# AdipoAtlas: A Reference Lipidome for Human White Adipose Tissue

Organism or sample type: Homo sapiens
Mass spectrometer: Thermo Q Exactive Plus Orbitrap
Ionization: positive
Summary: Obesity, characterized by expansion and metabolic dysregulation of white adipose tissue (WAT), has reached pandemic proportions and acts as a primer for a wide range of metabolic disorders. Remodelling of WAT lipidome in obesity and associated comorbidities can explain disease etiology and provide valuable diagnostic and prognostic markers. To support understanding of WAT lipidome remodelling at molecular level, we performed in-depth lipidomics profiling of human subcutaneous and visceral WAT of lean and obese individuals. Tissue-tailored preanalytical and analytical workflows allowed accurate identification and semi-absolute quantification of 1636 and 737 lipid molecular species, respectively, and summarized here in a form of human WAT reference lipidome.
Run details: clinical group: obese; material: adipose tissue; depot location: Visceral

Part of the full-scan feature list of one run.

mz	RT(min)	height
752.558	18.72	3.3e7
100.076	18.72	7.2e6
746.606	18.76	2.9e7
720.590	18.76	1.7e7
772.622	18.76	1.0e7
214.090	18.77	2.2e8
158.027	18.81	1.4e7
771.609	18.83	8.2e6
721.593	18.83	7.4e6
770.605	18.85	1.7e7
144.982	18.86	7.1e6
728.558	18.96	1.0e7
100.076	19.02	6.3e6
811.668	19.08	2.8e7
833.650	19.08	7.5e6
158.027	19.11	1.5e7
781.619	19.15	8.0e6
100.076	19.15	6.7e6
759.637	19.15	4.2e7
788.616	19.22	1.3e8
762.600	19.22	2.5e7
810.597	19.22	1.4e7
100.076	19.22	6.6e6
785.652	19.25	2.4e7
811.601	19.25	6.8e6
158.027	19.28	1.5e7
746.569	19.30	8.3e6
100.076	19.34	7.0e6
158.027	19.37	1.4e7
158.027	19.44	1.6e7
198.185	19.48	1.3e7
100.076	19.53	6.7e6
603.534	19.59	7.3e7
606.544	19.59	2.0e7
579.525	19.59	1.4e7
552.506	19.60	1.2e7
577.519	19.61	1.6e8
612.556	19.62	3.1e8
638.571	19.62	2.2e8
617.511	19.62	7.1e7
